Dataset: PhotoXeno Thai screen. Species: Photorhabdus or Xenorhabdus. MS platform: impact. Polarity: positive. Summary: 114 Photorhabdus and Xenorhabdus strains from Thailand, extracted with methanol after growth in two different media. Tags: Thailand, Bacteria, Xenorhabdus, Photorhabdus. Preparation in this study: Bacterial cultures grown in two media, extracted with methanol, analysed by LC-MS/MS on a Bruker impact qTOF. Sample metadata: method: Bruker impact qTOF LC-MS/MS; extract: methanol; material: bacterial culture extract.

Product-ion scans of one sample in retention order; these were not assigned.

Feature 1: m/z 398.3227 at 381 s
100.1109[100] / 112.0859[31] / 114.0904[45] / 128.1061[20] / 142.0855[79] / 156.1013[29] / 199.1802[15] / 210.1487[15] / 227.1754[71] / 234.1832[17] /
239.1863[20] / 241.1908[15] / 283.7173[36] / 290.7249[17] / 297.7329[25] / 340.2594[70] / 347.2671[25] / 354.2750[52]

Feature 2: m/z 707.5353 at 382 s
100.1111[33] / 129.1015[13] / 133.0856[100] / 144.0762[52] / 166.0901[29] / 177.1120[34] / 188.1031[33] / 210.1173[18] / 210.1480[8] / 213.1578[8] /
221.1391[12] / 224.1640[8] / 232.1299[11] / 340.2595[52] / 341.2598[8] / 354.2740[16] / 467.3605[34] / 561.4302[12]

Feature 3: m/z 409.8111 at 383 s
100.1108[100] / 112.0859[39] / 114.0903[17] / 128.1062[35] / 142.0856[31] / 156.1013[63] / 185.1647[11] / 210.1486[12] / 213.1595[15] / 224.1643[12] /
227.1752[24] / 234.1831[11] / 239.1863[21] / 290.7253[27] / 326.2436[28] / 340.2591[35] / 354.2749[43] / 354.7764[13]

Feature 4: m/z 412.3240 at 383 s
100.1108[100] / 112.0859[34] / 114.0904[17] / 128.1062[34] / 142.0856[30] / 156.1013[58] / 185.1647[10] / 210.1487[11] / 213.1596[13] / 224.1642[12] /
227.1752[22] / 234.1832[10] / 239.1863[19] / 290.7252[26] / 326.2435[25] / 340.2590[32] / 354.2748[39] / 368.2904[10]

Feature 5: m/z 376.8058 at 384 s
100.1109[100] / 101.1141[8] / 128.1062[32] / 129.1022[13] / 156.1015[31] / 213.1963[4] / 241.1919[7] / 257.1982[3] / 258.2283[6] / 262.1559[6] /
283.2018[4] / 368.2904[9] / 376.8094[6]

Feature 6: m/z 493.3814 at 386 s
100.1109[79] / 102.0661[35] / 112.0855[17] / 114.0899[32] / 124.0800[58] / 128.1056[36] / 129.1012[27] / 133.0851[100] / 142.0855[43] / 144.0758[34] /
156.1018[26] / 166.0893[18] / 177.1121[32] / 188.1040[18] / 297.1993[21] / 340.2600[21] / 362.9118[16] / 424.3009[18]

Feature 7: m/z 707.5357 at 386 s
100.1109[69] / 129.1017[25] / 133.0845[26] / 144.0765[12] / 177.1112[11] / 210.1494[16] / 213.1583[12] / 326.2437[22] / 340.2594[100] / 341.2611[13] /
354.2742[47] / 355.2787[10] / 444.8198[12] / 453.3430[20] / 467.3587[59] / 468.3619[20] / 560.9312[10] / 580.4407[16]

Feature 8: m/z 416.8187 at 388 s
100.1108[100] / 112.0859[19] / 128.1062[29] / 142.0856[7] / 156.1013[46] / 224.1643[11] / 225.1703[8] / 227.1751[8] / 234.1831[8] / 239.1865[8] /
241.1910[10] / 297.7332[10] / 304.7412[8] / 340.2592[18] / 354.2748[19] / 361.2829[16] / 361.7848[7] / 368.2905[6]

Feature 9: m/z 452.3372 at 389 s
100.1108[37] / 112.0859[29] / 114.0903[32] / 142.0855[86] / 185.1647[18] / 213.1593[26] / 220.1675[21] / 225.1705[26] / 227.1750[28] / 276.7094[29] /
283.7174[19] / 326.2434[84] / 327.2468[17] / 340.2590[100] / 340.7607[17] / 354.2747[20] / 396.8013[42] / 397.3027[19]

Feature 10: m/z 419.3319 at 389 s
100.1109[100] / 101.1142[6] / 112.0860[21] / 128.1063[30] / 156.1014[49] / 224.1643[12] / 225.1702[7] / 227.1754[7] / 234.1832[10] / 239.1864[10] /
241.1910[9] / 283.2016[6] / 297.7331[12] / 304.7409[7] / 340.2593[23] / 354.2749[17] / 361.2827[16] / 361.7843[6]

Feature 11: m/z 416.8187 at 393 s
100.1108[100] / 112.0859[23] / 114.0905[9] / 128.1062[26] / 142.0857[16] / 156.1013[45] / 224.1643[9] / 227.1752[10] / 234.1832[15] / 239.1864[16] /
241.1908[11] / 297.7330[22] / 298.2346[8] / 340.2591[18] / 354.2748[28] / 361.2827[22] / 361.7845[9] / 368.2903[9]

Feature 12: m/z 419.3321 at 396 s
100.1108[100] / 112.0860[21] / 114.0904[14] / 128.1062[32] / 142.0857[25] / 156.1013[55] / 199.1804[12] / 210.1485[9] / 224.1643[7] / 227.1752[13] /
234.1830[15] / 239.1865[15] / 241.1909[13] / 297.7331[20] / 340.2593[20] / 354.2748[30] / 361.2830[17] / 368.2905[12]

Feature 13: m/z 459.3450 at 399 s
100.1108[78] / 112.0859[33] / 114.0903[26] / 142.0856[78] / 156.1013[31] / 185.1645[16] / 213.1595[24] / 225.1707[27] / 227.1752[38] / 283.7172[31] /
326.2435[55] / 340.2592[100] / 341.2622[16] / 347.2673[42] / 347.7688[16] / 354.2747[37] / 403.8090[52] / 404.3107[25]

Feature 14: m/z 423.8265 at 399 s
100.1108[100] / 101.1142[6] / 112.0860[15] / 128.1062[17] / 156.1013[31] / 199.1802[5] / 224.1643[10] / 225.1699[4] / 227.1754[7] / 239.1865[8] /
241.1911[12] / 283.2014[5] / 304.7409[12] / 305.2425[5] / 311.7484[4] / 354.2747[20] / 368.2904[21] / 368.7925[6]

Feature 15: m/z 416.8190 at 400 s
100.1108[100] / 112.0859[34] / 114.0903[17] / 128.1062[38] / 142.0855[32] / 156.1012[72] / 199.1801[17] / 224.1644[13] / 227.1752[21] / 234.1829[16] /
239.1861[28] / 241.1909[22] / 297.7329[37] / 298.2342[13] / 340.2590[41] / 354.2745[30] / 361.2825[30] / 361.7838[13]

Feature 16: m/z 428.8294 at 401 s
100.1108[100] / 101.1140[11] / 112.0860[5] / 128.1063[17] / 129.1022[9] / 142.0854[5] / 156.1013[24] / 157.1046[5] / 227.1747[7] / 241.1909[6] /
354.2750[15] / 355.2780[6] / 368.2899[7] / 369.2934[6] / 410.2968[7] / 410.9659[5] / 426.3431[6] / 428.8330[20]

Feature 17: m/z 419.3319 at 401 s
100.1108[100] / 112.0859[22] / 114.0904[8] / 128.1062[24] / 142.0855[14] / 156.1013[44] / 199.1804[9] / 224.1642[12] / 227.1752[13] / 239.1864[16] /
241.1908[18] / 283.2012[6] / 297.7329[11] / 304.7408[12] / 340.2591[14] / 354.2748[27] / 361.2827[9] / 368.2905[22]

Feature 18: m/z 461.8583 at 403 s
100.1109[67] / 112.0860[24] / 114.0904[26] / 142.0856[68] / 156.1015[20] / 185.1650[14] / 213.1596[20] / 227.1751[33] / 239.1865[18] / 283.7175[28] /
326.2437[46] / 340.2592[100] / 340.7612[12] / 341.2624[14] / 347.2674[16] / 354.2751[28] / 403.8089[36] / 404.3112[15]

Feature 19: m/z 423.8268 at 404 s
100.1109[100] / 101.1141[6] / 112.0860[15] / 128.1063[26] / 142.0857[6] / 156.1013[42] / 199.1803[7] / 224.1644[9] / 227.1755[7] / 239.1863[10] /
241.1909[18] / 283.2015[6] / 304.7411[14] / 305.2428[5] / 354.2749[23] / 355.2784[5] / 368.2908[25] / 368.7924[6]

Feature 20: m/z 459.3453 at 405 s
100.1109[70] / 112.0858[25] / 114.0902[23] / 128.1060[11] / 142.0856[60] / 156.1014[24] / 185.1645[13] / 213.1594[19] / 227.1751[34] / 239.1862[16] /
283.7171[22] / 326.2436[44] / 340.2591[100] / 341.2628[18] / 347.2676[11] / 354.2749[28] / 403.8091[33] / 404.3104[14]

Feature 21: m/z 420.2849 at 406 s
100.1109[100] / 112.0859[36] / 128.1063[23] / 156.1014[75] / 199.1805[13] / 224.1644[18] / 227.1752[15] / 239.1866[38] / 241.1909[35] / 255.2066[16] /
283.2016[13] / 304.7410[49] / 305.2424[16] / 354.2747[71] / 355.2781[11] / 368.2907[67] / 368.7925[23] / 382.3061[19]

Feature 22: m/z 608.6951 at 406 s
102.0665[34] / 124.0798[29] / 133.0851[100] / 146.0928[19] / 155.0984[42] / 168.1065[11] / 177.1121[64] / 199.1248[30] / 221.1382[43] / 243.1513[19] /
265.1644[17] / 309.1895[7] / 326.2431[14] / 340.2597[24] / 354.2755[20] / 355.2789[10] / 423.8304[7] / 439.3273[13]

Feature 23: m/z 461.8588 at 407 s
100.1109[76] / 112.0858[17] / 114.0904[14] / 128.1064[13] / 142.0855[34] / 156.1013[25] / 199.1804[10] / 213.1596[13] / 225.1706[12] / 227.1752[31] /
290.7251[12] / 326.2436[25] / 340.2591[100] / 341.2622[17] / 354.2748[34] / 368.2900[9] / 403.8089[13] / 410.8169[10]

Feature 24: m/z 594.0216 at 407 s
102.0668[27] / 112.0862[29] / 124.0807[31] / 133.0856[100] / 146.0936[33] / 155.0982[40] / 177.1130[95] / 199.1244[32] / 221.1385[39] / 243.1517[30] /
265.1641[37] / 326.2439[39] / 340.2585[46] / 354.2750[49] / 423.8291[74] / 424.3332[31] / 450.8199[25] / 466.3578[24]

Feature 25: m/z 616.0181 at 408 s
102.0661[25] / 124.0804[29] / 133.0856[98] / 144.0757[35] / 146.0926[21] / 155.0991[25] / 166.0901[23] / 177.1132[58] / 188.1024[32] / 199.1247[26] /
210.1157[25] / 221.1369[25] / 326.2448[100] / 327.2462[27] / 340.2603[31] / 354.2752[30] / 439.3286[74] / 616.0091[22]

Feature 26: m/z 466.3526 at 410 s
100.1109[100] / 112.0860[28] / 114.0904[18] / 128.1064[19] / 142.0857[48] / 156.1015[46] / 213.1596[18] / 225.1706[22] / 227.1753[32] / 283.7174[15] /
290.7252[25] / 326.2438[22] / 340.2592[75] / 347.2673[25] / 354.2749[63] / 368.2906[19] / 410.8172[46] / 411.3184[22]

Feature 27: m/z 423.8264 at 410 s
100.1109[100] / 112.0861[16] / 128.1063[30] / 142.0856[8] / 156.1015[51] / 199.1806[9] / 224.1645[11] / 227.1753[10] / 239.1867[14] / 241.1911[18] /
283.2016[8] / 304.7412[18] / 305.2430[7] / 340.2590[7] / 354.2750[34] / 355.2782[7] / 368.2908[23] / 368.7927[7]

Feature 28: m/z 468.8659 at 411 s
100.1109[100] / 112.0859[29] / 114.0905[22] / 128.1062[19] / 142.0857[55] / 156.1015[45] / 213.1595[18] / 225.1706[16] / 227.1754[36] / 239.1866[18] /
283.7173[22] / 290.7251[23] / 326.2436[23] / 340.2592[72] / 347.2671[32] / 354.2747[62] / 410.8168[43] / 411.3184[18]

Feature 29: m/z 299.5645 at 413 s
95.0843[21] / 101.1060[10] / 109.1000[11] / 129.1015[100] / 130.0852[15] / 130.1042[5] / 147.1123[17] / 240.1700[6] / 257.1970[28] / 258.1894[6] /
266.2024[26] / 266.7032[6] / 274.8775[7] / 275.2078[24] / 276.2106[5] / 280.8802[9] / 285.8867[6] / 293.8991[5]

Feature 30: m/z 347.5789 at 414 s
104.0519[20] / 129.1018[74] / 196.1330[18] / 213.1593[18] / 220.1678[93] / 251.1748[36] / 276.7092[85] / 298.2003[18] / 313.2055[31] / 320.9006[47] /
321.2345[28] / 324.9000[25] / 326.2434[100] / 330.9040[75] / 331.2383[64] / 336.9075[53] / 337.2426[37] / 342.9112[18]

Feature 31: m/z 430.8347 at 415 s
100.1109[100] / 101.1142[6] / 112.0859[13] / 128.1062[19] / 156.1014[33] / 213.1958[5] / 224.1644[10] / 239.1864[11] / 241.1909[7] / 248.1989[12] /
283.2012[6] / 311.7489[15] / 312.2504[6] / 368.2905[22] / 369.2938[5] / 375.2983[14] / 375.8002[6] / 382.3061[5]

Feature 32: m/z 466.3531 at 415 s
100.1109[100] / 112.0859[24] / 114.0905[20] / 142.0857[52] / 156.1014[36] / 213.1595[15] / 227.1753[34] / 239.1864[22] / 283.7176[21] / 290.7251[20] /
326.2437[21] / 340.2591[75] / 341.2624[17] / 347.2673[40] / 347.7688[15] / 354.2747[51] / 410.8170[39] / 411.3185[18]

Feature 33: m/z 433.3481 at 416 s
100.1108[100] / 101.1142[6] / 112.0860[13] / 128.1062[19] / 156.1013[32] / 213.1958[5] / 224.1642[10] / 239.1862[10] / 241.1910[7] / 248.1985[12] /
283.2013[5] / 311.7484[14] / 312.2501[5] / 368.2902[21] / 369.2935[4] / 375.2982[12] / 375.7998[5] / 382.3058[5]

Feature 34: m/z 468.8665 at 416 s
100.1108[100] / 112.0859[23] / 114.0905[18] / 128.1062[19] / 142.0856[44] / 156.1015[38] / 185.1646[13] / 213.1595[15] / 227.1752[26] / 239.1862[17] /
283.7173[16] / 290.7251[15] / 326.2435[19] / 340.2591[67] / 341.2626[12] / 347.2672[27] / 354.2749[42] / 410.8169[28]

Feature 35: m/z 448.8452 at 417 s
100.1105[64] / 114.0906[18] / 128.1060[18] / 129.1015[47] / 133.0852[22] / 142.0856[23] / 147.1121[12] / 156.1019[27] / 213.1597[14] / 227.1764[11] /
257.1975[11] / 326.2439[27] / 340.2596[14] / 354.2733[16] / 362.9126[11] / 439.8427[14] / 440.3451[12] / 448.8501[100]

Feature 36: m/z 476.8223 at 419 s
100.1108[100] / 112.0859[20] / 128.1062[24] / 142.0856[19] / 156.1014[51] / 213.1595[10] / 224.1642[11] / 225.1705[16] / 227.1751[13] / 234.1832[13] /
290.7250[12] / 297.7329[19] / 340.2590[44] / 354.2747[42] / 361.2827[20] / 368.2901[14] / 417.8248[26] / 418.3260[14]

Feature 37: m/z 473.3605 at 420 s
100.1108[100] / 112.0859[23] / 128.1062[21] / 142.0855[22] / 156.1013[50] / 225.1704[13] / 227.1753[17] / 234.1830[11] / 239.1865[17] / 290.7251[18] /
297.7328[17] / 340.2592[49] / 354.2748[62] / 354.7766[11] / 361.2827[19] / 368.2905[21] / 417.8246[36] / 418.3261[18]

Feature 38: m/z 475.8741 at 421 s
100.1108[100] / 112.0859[22] / 128.1061[22] / 142.0855[24] / 156.1013[48] / 225.1703[11] / 227.1754[19] / 234.1832[12] / 239.1862[16] / 290.7249[20] /
297.7331[14] / 340.2591[47] / 354.2748[60] / 354.7766[11] / 361.2826[14] / 368.2904[20] / 417.8246[32] / 418.3264[15]

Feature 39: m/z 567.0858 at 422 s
102.0662[38] / 117.0897[7] / 124.0796[49] / 133.0853[100] / 144.0766[9] / 146.0933[30] / 155.0985[37] / 166.0897[7] / 168.1070[16] / 175.0966[6] /
177.1120[68] / 188.1030[5] / 190.1196[7] / 199.1248[27] / 221.1380[33] / 243.1512[16] / 265.1642[15] / 309.1911[6]

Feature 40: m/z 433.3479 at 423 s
100.1109[100] / 101.1139[7] / 128.1062[41] / 156.1013[57] / 157.1043[5] / 199.1806[17] / 224.1639[5] / 227.1756[15] / 241.1915[8] / 258.2283[7] /
283.2010[10] / 320.2676[10] / 354.2751[48] / 355.2782[9] / 368.2905[7] / 382.3058[5] / 385.3289[12] / 433.3510[16]

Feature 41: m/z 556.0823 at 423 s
102.0661[42] / 124.0796[48] / 133.0849[100] / 146.0258[14] / 146.0935[29] / 155.0988[30] / 166.0893[12] / 168.1069[13] / 177.1115[51] / 199.1255[28] /
221.1382[35] / 261.1595[18] / 340.2598[16] / 392.2534[25] / 434.2633[14] / 534.8244[25] / 535.3240[16] / 554.3079[21]

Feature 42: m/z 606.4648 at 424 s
102.0664[53] / 117.0902[8] / 124.0796[44] / 133.0851[100] / 134.0891[7] / 144.0763[43] / 146.0934[24] / 155.0984[9] / 166.0897[34] / 168.1066[9] /
177.1118[40] / 188.1029[19] / 190.1197[4] / 210.1166[11] / 221.1185[5] / 221.1385[12] / 232.1296[9] / 254.1422[7]

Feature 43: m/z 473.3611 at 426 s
100.1109[100] / 112.0859[22] / 114.0905[13] / 128.1062[18] / 142.0856[38] / 156.1014[40] / 227.1754[24] / 239.1867[24] / 241.1913[14] / 290.7253[22] /
297.7329[11] / 340.2591[48] / 354.2749[91] / 354.7764[15] / 355.2782[13] / 368.2906[17] / 417.8249[36] / 418.3264[17]

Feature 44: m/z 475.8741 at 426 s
100.1109[100] / 112.0859[21] / 114.0904[14] / 128.1062[19] / 142.0858[36] / 156.1014[39] / 227.1751[25] / 239.1865[19] / 241.1909[14] / 269.1857[10] /
290.7254[20] / 340.2591[44] / 354.2749[82] / 354.7766[12] / 355.2780[13] / 368.2906[17] / 417.8247[26] / 418.3267[13]

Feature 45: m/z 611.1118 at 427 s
102.0663[40] / 117.0898[7] / 124.0798[42] / 131.0694[6] / 133.0853[100] / 144.0760[8] / 146.0932[27] / 155.0987[37] / 166.0899[10] / 168.1067[13] /
177.1121[64] / 188.1025[7] / 190.1197[9] / 199.1251[25] / 221.1383[31] / 243.1508[19] / 265.1644[15] / 309.1906[8]

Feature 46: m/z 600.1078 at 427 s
102.0664[5] / 124.0796[5] / 133.0851[12] / 146.0930[4] / 155.0985[3] / 177.1120[8] / 213.1596[4] / 221.1382[4] / 326.2437[100] / 327.2468[16] /
439.3274[26] / 440.3305[6]

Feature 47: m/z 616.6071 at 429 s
102.0663[35] / 124.0795[34] / 133.0854[100] / 144.0767[18] / 146.0935[24] / 155.0984[24] / 166.0905[16] / 168.1067[16] / 177.1119[60] / 188.1030[12] /
199.1246[21] / 210.1164[11] / 221.1387[33] / 232.1292[11] / 243.1512[12] / 265.1653[14] / 320.1258[30] / 354.2749[12]

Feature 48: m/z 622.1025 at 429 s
102.0664[32] / 117.0897[10] / 124.0795[46] / 133.0852[100] / 144.0763[11] / 146.0930[29] / 155.0988[28] / 166.0898[8] / 168.1066[17] / 177.1120[61] /
190.1200[10] / 199.1247[27] / 221.1383[31] / 243.1508[22] / 265.1648[13] / 309.1905[7] / 354.2743[10] / 371.7939[7]

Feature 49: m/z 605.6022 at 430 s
102.0662[39] / 124.0801[51] / 133.0852[96] / 146.0928[37] / 155.0977[40] / 166.0901[17] / 168.1071[22] / 177.1122[61] / 199.1256[26] / 221.1380[24] /
243.1516[17] / 326.2428[58] / 327.2458[100] / 328.2495[79] / 354.2746[38] / 371.7960[21] / 440.3322[19] / 441.3326[40]

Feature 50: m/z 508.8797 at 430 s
100.1110[15] / 102.0662[58] / 124.0797[63] / 133.0852[100] / 142.0860[18] / 146.0932[31] / 155.0984[24] / 177.1122[45] / 221.1379[13] / 326.2442[35] /
340.2593[30] / 363.2789[15] / 371.7934[87] / 372.2955[44] / 389.7939[14] / 453.3433[23] / 488.8444[61] / 489.3449[25]

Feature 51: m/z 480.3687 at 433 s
100.1109[100] / 112.0859[20] / 128.1063[19] / 142.0857[14] / 156.1015[48] / 224.1643[11] / 227.1750[12] / 234.1835[11] / 239.1866[22] / 241.1909[16] /
297.7330[24] / 340.2592[19] / 354.2750[46] / 361.2828[34] / 361.7848[15] / 368.2904[24] / 424.8327[30] / 425.3344[16]

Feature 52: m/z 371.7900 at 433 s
129.1017[37] / 130.0853[17] / 147.1127[13] / 195.1489[10] / 212.1754[9] / 250.1831[13] / 257.1968[9] / 258.1815[5] / 268.1661[8] / 275.2071[21] /
285.1923[8] / 312.2902[14] / 354.2744[15] / 354.7759[6] / 363.2800[75] / 363.7830[26] / 364.2854[11] / 371.7937[100]

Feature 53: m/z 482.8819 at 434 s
100.1109[100] / 112.0860[19] / 128.1064[18] / 142.0854[16] / 156.1014[44] / 224.1645[11] / 227.1756[12] / 234.1831[12] / 239.1863[20] / 241.1910[16] /
297.7334[23] / 340.2596[16] / 354.2748[42] / 361.2830[32] / 361.7845[13] / 368.2906[22] / 424.8328[29] / 425.3341[13]

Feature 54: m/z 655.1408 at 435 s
102.0665[41] / 124.0798[66] / 133.0847[100] / 146.0931[26] / 155.0990[41] / 166.0903[8] / 168.1063[19] / 175.0963[7] / 177.1117[61] / 199.1246[31] /
221.1377[41] / 232.1294[12] / 243.1502[18] / 265.1647[17] / 298.1680[7] / 326.2435[53] / 327.2470[9] / 439.3266[15]

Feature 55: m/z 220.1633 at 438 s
105.0676[25] / 114.0595[13] / 114.0905[62] / 122.1014[13] / 129.0993[27] / 130.0640[15] / 131.0025[14] / 132.0993[14] / 134.9545[62] / 139.0019[14] /
150.1316[17] / 152.9514[14] / 162.0785[14] / 185.1636[24] / 191.0867[100] / 191.1179[16] / 192.0931[70] / 217.1048[16]

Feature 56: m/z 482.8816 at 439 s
100.1109[100] / 112.0859[15] / 128.1061[20] / 142.0853[16] / 156.1012[42] / 199.1804[8] / 224.1645[10] / 227.1751[14] / 239.1866[14] / 241.1910[17] /
283.2016[8] / 297.7330[13] / 304.7404[8] / 340.2598[13] / 354.2746[41] / 361.2829[17] / 368.2900[25] / 424.8332[15]

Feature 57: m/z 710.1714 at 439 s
102.0662[25] / 117.0902[14] / 124.0802[27] / 133.0851[100] / 146.0927[16] / 155.0982[23] / 166.0901[11] / 168.1072[14] / 177.1117[44] / 188.1032[13] /
190.1203[11] / 199.1249[20] / 210.1163[11] / 221.1388[25] / 243.1513[19] / 265.1654[13] / 326.2437[37] / 439.3275[10]

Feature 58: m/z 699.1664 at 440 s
102.0658[19] / 124.0797[28] / 133.0853[64] / 144.0766[13] / 146.0930[15] / 155.0984[15] / 177.1116[42] / 188.1033[11] / 199.1252[19] / 221.1374[19] /
265.1647[11] / 326.2439[100] / 327.2449[13] / 340.2593[74] / 439.3277[15] / 453.3432[57] / 454.3464[14] / 566.4288[19]

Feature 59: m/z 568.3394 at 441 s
102.0663[40] / 124.0800[53] / 133.0856[100] / 134.0886[10] / 144.0763[16] / 146.0934[37] / 155.0985[32] / 166.0895[13] / 168.1066[15] / 177.1118[70] /
188.1034[14] / 190.1190[10] / 199.1250[25] / 210.1157[8] / 221.1388[30] / 232.1286[12] / 243.1521[13] / 265.1650[13]

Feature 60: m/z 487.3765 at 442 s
100.1109[100] / 112.0861[18] / 128.1062[20] / 156.1014[48] / 224.1643[14] / 227.1754[10] / 239.1865[22] / 241.1910[18] / 283.2015[11] / 304.7406[23] /
354.2750[49] / 355.2781[9] / 368.2906[47] / 368.7921[13] / 382.3060[14] / 431.8409[30] / 432.3422[16] / 481.3745[8]

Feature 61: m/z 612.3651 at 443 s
102.0662[41] / 124.0798[55] / 133.0854[100] / 144.0767[12] / 146.0935[37] / 155.0988[33] / 166.0899[14] / 168.1070[20] / 177.1119[68] / 188.1030[11] /
199.1250[25] / 221.1380[32] / 243.1514[15] / 265.1643[15] / 340.2592[68] / 341.2634[13] / 453.3438[23] / 610.0072[10]

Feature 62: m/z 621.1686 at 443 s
102.0663[46] / 117.0903[9] / 124.0798[45] / 133.0854[100] / 144.0763[16] / 146.0931[36] / 155.0986[32] / 166.0899[14] / 168.1065[18] / 177.1123[66] /
188.1030[12] / 190.1197[12] / 199.1258[22] / 210.1158[7] / 221.1386[31] / 232.1297[7] / 243.1517[17] / 265.1652[16]

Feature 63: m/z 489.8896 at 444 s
100.1109[100] / 112.0859[17] / 128.1062[20] / 156.1013[46] / 224.1645[14] / 227.1751[9] / 239.1866[19] / 241.1912[20] / 283.2017[11] / 304.7409[25] /
305.2428[9] / 354.2747[33] / 368.2906[55] / 368.7928[13] / 382.3058[11] / 431.8406[25] / 432.3420[13] / 481.3748[8]

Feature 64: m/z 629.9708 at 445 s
102.0665[35] / 117.0899[8] / 124.0797[54] / 133.0853[100] / 144.0763[15] / 146.0930[38] / 155.0986[30] / 166.0903[12] / 168.1068[19] / 177.1122[64] /
188.1032[9] / 190.1195[12] / 199.1252[26] / 210.1158[8] / 221.1383[35] / 232.1293[8] / 243.1507[14] / 265.1648[16]

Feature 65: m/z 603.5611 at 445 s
102.0664[36] / 124.0799[56] / 131.0699[9] / 133.0856[100] / 144.0760[17] / 146.0928[42] / 155.0985[31] / 166.0901[19] / 168.1070[17] / 177.1118[67] /
188.1035[16] / 190.1194[11] / 199.1242[24] / 221.1389[32] / 232.1294[8] / 243.1521[16] / 265.1642[17] / 340.2597[17]

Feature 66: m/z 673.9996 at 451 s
102.0663[44] / 124.0801[51] / 133.0854[100] / 144.0766[24] / 146.0936[31] / 155.0983[27] / 166.0901[24] / 168.1059[19] / 177.1116[78] / 188.1034[22] /
199.1251[21] / 210.1164[16] / 221.1390[32] / 232.1283[15] / 243.1507[16] / 326.2440[25] / 340.2590[25] / 453.3429[23]

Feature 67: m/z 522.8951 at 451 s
100.1108[46] / 102.0663[89] / 124.0798[72] / 133.0853[100] / 142.0855[32] / 146.0930[38] / 155.0984[36] / 156.1013[15] / 177.1115[38] / 221.1376[16] /
227.1754[18] / 239.1869[20] / 326.2440[33] / 340.2589[57] / 354.2747[33] / 379.7675[27] / 403.8085[19] / 467.3587[34]

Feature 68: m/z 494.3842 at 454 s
100.1109[100] / 112.0862[16] / 128.1065[18] / 156.1013[42] / 224.1645[12] / 239.1864[18] / 241.1912[12] / 248.1983[11] / 255.2064[7] / 283.2008[10] /
311.7486[20] / 354.2752[11] / 368.2907[32] / 375.2980[26] / 375.8007[12] / 382.3038[13] / 438.8486[21] / 439.3497[11]

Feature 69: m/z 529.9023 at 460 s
100.1110[100] / 102.0661[31] / 112.0858[19] / 124.0798[32] / 133.0857[37] / 142.0858[40] / 146.0932[19] / 156.1012[24] / 177.1124[16] / 227.1751[19] /
239.1865[20] / 326.2437[18] / 340.2593[61] / 354.2748[75] / 410.8173[30] / 467.3584[20] / 474.3676[22] / 481.3741[20]

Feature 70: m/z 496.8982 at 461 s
100.1105[100] / 102.0664[49] / 124.0797[49] / 128.1062[37] / 133.0848[64] / 142.0874[12] / 146.0930[24] / 155.0981[18] / 156.1018[45] / 177.1125[34] /
227.1756[11] / 239.1874[16] / 241.1910[21] / 283.2018[12] / 318.7394[12] / 354.2756[31] / 368.2918[38] / 375.2993[11]

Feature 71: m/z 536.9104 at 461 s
100.1109[100] / 102.0663[36] / 124.0798[31] / 128.1065[14] / 133.0850[44] / 146.0930[19] / 155.0987[11] / 156.1015[28] / 177.1123[23] / 224.1641[13] /
227.1752[15] / 241.1917[15] / 340.2598[43] / 354.2750[85] / 355.2783[18] / 368.2909[32] / 481.3744[30] / 495.3896[11]

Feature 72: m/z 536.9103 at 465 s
100.1110[73] / 102.0664[75] / 112.0862[13] / 124.0796[69] / 133.0851[100] / 146.0930[34] / 155.0987[30] / 156.1014[34] / 168.1065[15] / 177.1121[47] /
221.1382[16] / 224.1641[13] / 340.2591[45] / 354.2747[57] / 355.2786[13] / 368.2901[26] / 481.3746[25] / 495.3903[13]

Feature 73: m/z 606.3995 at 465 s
100.1110[30] / 102.0666[75] / 114.0901[25] / 118.0679[19] / 124.0800[61] / 133.0853[100] / 142.0858[33] / 144.0759[13] / 146.0935[26] / 155.0984[11] /
166.0900[10] / 177.1119[29] / 217.1368[18] / 245.1311[14] / 255.1694[9] / 358.2146[15] / 372.2306[53] / 485.3162[22]

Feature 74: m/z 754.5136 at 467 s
100.1109[78] / 102.0666[12] / 124.0792[10] / 133.0852[24] / 177.1123[12] / 210.1489[27] / 213.1597[16] / 227.1753[12] / 326.2437[14] / 340.2594[100] /
341.2629[21] / 354.2744[43] / 355.2780[9] / 453.3434[26] / 467.3581[29] / 468.3613[13] / 580.4424[37] / 581.4460[12]
